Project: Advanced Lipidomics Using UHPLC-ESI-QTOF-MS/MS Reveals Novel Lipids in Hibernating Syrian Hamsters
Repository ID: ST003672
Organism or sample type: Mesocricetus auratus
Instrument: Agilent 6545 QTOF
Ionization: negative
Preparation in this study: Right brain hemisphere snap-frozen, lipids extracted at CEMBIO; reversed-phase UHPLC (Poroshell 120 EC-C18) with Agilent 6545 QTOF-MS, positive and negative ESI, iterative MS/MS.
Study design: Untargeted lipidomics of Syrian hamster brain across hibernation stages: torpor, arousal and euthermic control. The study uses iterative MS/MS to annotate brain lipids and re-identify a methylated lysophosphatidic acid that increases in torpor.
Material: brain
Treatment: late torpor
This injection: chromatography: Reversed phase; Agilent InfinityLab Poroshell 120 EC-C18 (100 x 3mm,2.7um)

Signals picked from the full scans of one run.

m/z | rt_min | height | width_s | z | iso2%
1039.924 | 8.27 | 6.6e2 | 29 | - | -
955.970 | 8.27 | 6.5e2 | 44 | - | -
228.938 | 8.28 | 1.6e3 | 28 | - | -
608.525 | 8.29 | 9.7e2 | 7 | - | -
182.970 | 8.30 | 1.2e3 | 15 | - | -
429.013 | 8.31 | 1.5e3 | 59 | - | -
675.021 | 8.31 | 1.1e3 | 69 | - | -
345.014 | 8.31 | 9.3e2 | 30 | - | -
593.019 | 8.32 | 2.0e3 | 63 | - | -
887.565 | 8.32 | 1.9e3 | 6 | 1 | -
934.589 | 8.33 | 1.5e3 | 7 | 1 | 24
511.016 | 8.34 | 2.4e3 | 62 | - | -
146.967 | 8.34 | 1.6e3 | 20 | - | -
837.548 | 8.35 | 3.6e3 | 8 | 1 | -
172.830 | 8.35 | 9.9e2 | 23 | - | -
116.972 | 8.36 | 1.1e3 | 28 | - | -
492.969 | 8.37 | 8.0e2 | 27 | - | -
169.972 | 8.37 | 6.6e2 | 9 | - | -
188.959 | 8.37 | 6.5e2 | 12 | - | -
880.606 | 8.38 | 1.1e3 | 8 | 1 | -
282.953 | 8.38 | 7.2e2 | 8 | - | -
482.428 | 8.39 | 9.1e2 | 33 | - | -
804.575 | 8.40 | 2.1e3 | 9 | 1 | 18
143.991 | 8.40 | 2.0e3 | 18 | - | -
183.004 | 8.40 | 1.2e3 | 63 | - | -
822.527 | 8.40 | 9.0e2 | 10 | - | -
101.001 | 8.40 | 7.1e2 | 17 | - | -
914.583 | 8.41 | 7.2e2 | 8 | - | -
860.592 | 8.42 | 2.1e3 | 8 | 1 | 23
237.082 | 8.42 | 7.7e2 | 5 | - | -
788.524 | 8.43 | 1.6e3 | 7 | 1 | -
913.579 | 8.43 | 1.3e3 | 7 | - | -
740.522 | 8.44 | 3.2e3 | 10 | 1 | 15
997.012 | 8.45 | 1.4e3 | 124 | - | -
509.375 | 8.45 | 1.1e3 | 9 | - | -
831.494 | 8.47 | 1.0e3 | 8 | - | -
169.973 | 8.47 | 6.8e2 | 3 | - | -
622.270 | 8.47 | 1.2e3 | 9 | 1 | -
1074.523 | 8.48 | 1.5e3 | 8 | 1 | 30
854.509 | 8.48 | 1.4e3 | 9 | - | -
540.267 | 8.48 | 1.2e3 | 6 | - | -
443.259 | 8.48 | 1.1e3 | 73 | - | -
682.291 | 8.48 | 8.8e2 | 8 | 1 | -
764.295 | 8.48 | 8.1e2 | 8 | - | -
844.488 | 8.48 | 6.6e2 | 8 | - | -
992.520 | 8.49 | 2.4e3 | 9 | 1 | 19
1156.525 | 8.49 | 7.2e2 | 7 | 1 | -
126.058 | 8.49 | 7.0e2 | 50 | - | -
868.507 | 8.49 | 6.9e2 | 8 | 1 | -
910.517 | 8.50 | 5.2e3 | 8 | 1 | 20
600.288 | 8.50 | 8.7e2 | 9 | 1 | -
968.606 | 8.50 | 7.8e2 | 10 | - | -
936.513 | 8.50 | 7.6e2 | 9 | 1 | -
1018.516 | 8.50 | 6.5e2 | 9 | 1 | -
168.971 | 8.51 | 4.3e3 | 99 | - | -
790.533 | 8.51 | 9.8e2 | 9 | 1 | -
704.273 | 8.51 | 9.2e2 | 8 | 1 | -
950.510 | 8.51 | 6.5e2 | 8 | 1 | -
842.590 | 8.52 | 1.9e3 | 11 | 1 | -
749.521 | 8.52 | 1.8e3 | 9 | - | -
855.513 | 8.52 | 7.8e2 | 9 | - | -
787.556 | 8.52 | 2.3e3 | 10 | 1 | 19
804.471 | 8.52 | 7.5e2 | 9 | - | -
715.973 | 8.53 | 1.9e3 | 99 | - | -
582.368 | 8.53 | 9.9e2 | 56 | - | -
776.523 | 8.54 | 3.7e3 | 8 | 1 | 15
859.528 | 8.54 | 1.1e3 | 13 | 1 | -
482.298 | 8.54 | 1.0e3 | 29 | - | -
847.560 | 8.54 | 9.0e2 | 11 | - | -
812.544 | 8.55 | 1.5e3 | 17 | - | -
888.634 | 8.56 | 2.0e3 | 4 | 1 | -
115.920 | 8.56 | 1.7e3 | 99 | - | -
866.588 | 8.56 | 1.5e3 | 10 | 1 | -
132.922 | 8.56 | 1.0e3 | 14 | - | -
940.527 | 8.56 | 9.3e2 | 16 | 1 | -
521.274 | 8.57 | 1.7e3 | 101 | - | -
134.894 | 8.57 | 7.5e2 | 36 | - | -
858.525 | 8.57 | 1.9e3 | 15 | - | -
945.567 | 8.58 | 1.0e3 | 11 | - | -
836.544 | 8.59 | 3.8e3 | 21 | - | -
813.548 | 8.59 | 9.1e2 | 17 | - | -
1027.570 | 8.60 | 7.0e2 | 9 | 1 | -
176.949 | 8.61 | 9.7e2 | 62 | - | -
946.574 | 8.61 | 8.7e2 | 8 | - | -
223.020 | 8.62 | 1.6e3 | 77 | - | -
837.545 | 8.66 | 2.9e3 | 15 | - | -
892.606 | 8.66 | 1.5e3 | 9 | - | -
170.832 | 8.66 | 1.3e3 | 8 | - | -
396.315 | 8.68 | 7.3e2 | 27 | - | -
774.533 | 8.69 | 4.5e3 | 11 | - | -
918.595 | 8.69 | 9.0e2 | 10 | 1 | -
1100.538 | 8.69 | 8.6e2 | 10 | 1 | -
880.524 | 8.69 | 8.0e2 | 10 | 1 | -
470.277 | 8.70 | 3.2e3 | 74 | - | -
672.496 | 8.70 | 7.8e2 | 9 | - | -
799.011 | 8.70 | 7.1e2 | 62 | - | -
648.285 | 8.71 | 7.1e2 | 8 | - | -
838.549 | 8.72 | 1.2e3 | 13 | 1 | -
1112.582 | 8.72 | 1.0e3 | 9 | - | -
101.933 | 8.72 | 2.5e3 | 100 | - | -
936.534 | 8.72 | 2.3e3 | 11 | 1 | 28
1018.536 | 8.72 | 1.3e3 | 9 | - | -
1070.595 | 8.72 | 1.0e3 | 10 | 1 | -
889.581 | 8.72 | 8.6e2 | 12 | - | -
768.580 | 8.73 | 1.2e3 | 7 | 1 | -
907.593 | 8.73 | 1.0e3 | 10 | - | -
232.170 | 8.73 | 8.3e2 | 14 | - | -
1048.611 | 8.73 | 6.9e2 | 9 | 1 | -
113.023 | 8.73 | 6.9e2 | 27 | - | -
966.610 | 8.74 | 3.5e3 | 10 | 1 | -
788.586 | 8.74 | 3.2e3 | 7 | 1 | 15
874.534 | 8.74 | 2.5e3 | 6 | 1 | -
826.547 | 8.74 | 1.1e3 | 9 | 1 | -
681.530 | 8.74 | 1.0e3 | 31 | 1 | -
804.547 | 8.74 | 9.1e2 | 8 | - | -
862.516 | 8.74 | 9.0e2 | 8 | - | -
902.566 | 8.75 | 4.0e3 | 6 | 1 | 24
827.601 | 8.75 | 2.7e3 | 7 | - | -
988.592 | 8.75 | 2.6e3 | 9 | 1 | 25
822.514 | 8.75 | 1.2e3 | 7 | 1 | 90
741.525 | 8.75 | 1.0e3 | 9 | - | -
870.645 | 8.75 | 1.0e3 | 6 | 1 | -
842.611 | 8.75 | 9.3e2 | 7 | - | -
813.565 | 8.75 | 7.3e2 | 7 | 1 | -
468.281 | 8.76 | 3.8e3 | 34 | - | -
824.585 | 8.76 | 3.2e3 | 8 | 1 | -
765.526 | 8.76 | 2.1e3 | 9 | - | -
906.589 | 8.76 | 2.0e3 | 9 | - | -
860.561 | 8.77 | 6.9e2 | 11 | - | -
740.522 | 8.77 | 1.9e3 | 9 | - | -
846.525 | 8.77 | 1.1e3 | 8 | 1 | -
968.615 | 8.77 | 7.9e2 | 8 | - | -
764.522 | 8.79 | 4.7e3 | 9 | - | -
120.923 | 8.79 | 7.4e2 | 52 | - | -
749.531 | 8.81 | 3.6e3 | 7 | - | -
904.618 | 8.81 | 1.8e3 | 10 | 1 | -
806.538 | 8.81 | 8.2e2 | 4 | - | -
830.527 | 8.82 | 1.5e3 | 9 | 1 | -
441.032 | 8.82 | 7.8e2 | 20 | - | -
551.012 | 8.82 | 1.1e3 | 14 | - | -
750.534 | 8.83 | 7.8e2 | 11 | - | -
912.531 | 8.83 | 7.2e2 | 5 | 1 | -
793.748 | 8.87 | 1.8e3 | 9 | - | -
565.499 | 8.87 | 6.8e2 | 11 | - | -
669.458 | 8.88 | 1.8e3 | 10 | 1 | -
876.711 | 8.88 | 7.0e2 | 10 | 1 | -
618.429 | 8.89 | 3.7e3 | 8 | 1 | -
616.430 | 8.89 | 3.3e3 | 8 | - | -
602.511 | 8.89 | 3.1e3 | 10 | - | -
158.975 | 8.89 | 2.5e3 | 12 | - | -
130.943 | 8.89 | 1.8e3 | 8 | - | -
717.006 | 8.89 | 6.6e2 | 16 | - | -
598.469 | 8.90 | 1.3e3 | 9 | - | -
1050.523 | 8.90 | 9.9e2 | 7 | 1 | -
668.455 | 8.91 | 3.7e3 | 8 | - | -
696.486 | 8.91 | 3.3e3 | 9 | 1 | -
792.744 | 8.91 | 3.2e3 | 9 | - | -
968.521 | 8.91 | 1.3e3 | 8 | 1 | -
1117.261 | 8.91 | 1.0e3 | 6 | 1 | 69
622.270 | 8.91 | 9.4e2 | 8 | - | -
583.510 | 8.91 | 9.0e2 | 10 | - | -
638.479 | 8.91 | 8.5e2 | 9 | 1 | -
648.515 | 8.91 | 7.7e2 | 8 | - | -
886.518 | 8.92 | 2.8e3 | 7 | 1 | 22
564.496 | 8.92 | 1.3e3 | 9 | - | -
626.535 | 8.92 | 1.3e3 | 8 | 1 | -
556.510 | 8.92 | 1.3e3 | 10 | - | -
620.536 | 8.92 | 1.3e3 | 8 | - | -
1116.260 | 8.92 | 7.3e2 | 8 | - | -
617.433 | 8.92 | 1.5e3 | 7 | - | -
636.535 | 8.92 | 8.9e2 | 11 | 1 | -
600.288 | 8.92 | 7.5e2 | 5 | - | -
820.775 | 8.93 | 3.2e3 | 9 | 1 | -
848.679 | 8.93 | 7.9e2 | 10 | 1 | -
752.523 | 8.94 | 2.5e3 | 10 | 1 | -
582.508 | 8.94 | 2.1e3 | 9 | - | -
618.471 | 8.94 | 1.2e3 | 9 | - | -
862.695 | 8.94 | 1.1e3 | 10 | - | -
653.505 | 8.94 | 8.1e2 | 11 | - | -
223.027 | 8.95 | 4.2e3 | 10 | 1 | 16
828.710 | 8.95 | 9.9e2 | 7 | 1 | -
603.514 | 8.96 | 7.9e2 | 9 | - | -
698.511 | 8.97 | 2.6e3 | 12 | 1 | -
814.695 | 8.97 | 1.4e3 | 7 | 1 | -
165.040 | 8.97 | 1.1e3 | 9 | - | -
842.726 | 8.97 | 7.3e2 | 7 | 1 | -
1036.506 | 8.97 | 6.8e2 | 7 | - | -
239.061 | 8.98 | 2.9e3 | 12 | - | -
893.596 | 8.98 | 2.6e3 | 8 | 1 | -
814.607 | 8.98 | 1.1e3 | 8 | - | -
1057.602 | 8.98 | 9.8e2 | 7 | - | -
891.603 | 8.98 | 8.0e2 | 5 | - | -
969.592 | 8.98 | 7.2e2 | 6 | - | -
1035.620 | 8.99 | 4.8e3 | 8 | 1 | 20
1117.623 | 8.99 | 2.1e3 | 7 | 1 | -
975.599 | 8.99 | 1.4e3 | 8 | 1 | -
726.505 | 8.99 | 1.3e3 | 8 | 1 | -
776.552 | 8.99 | 1.2e3 | 10 | - | -
1199.625 | 8.99 | 1.0e3 | 6 | 1 | -
848.584 | 8.99 | 9.0e2 | 8 | - | -
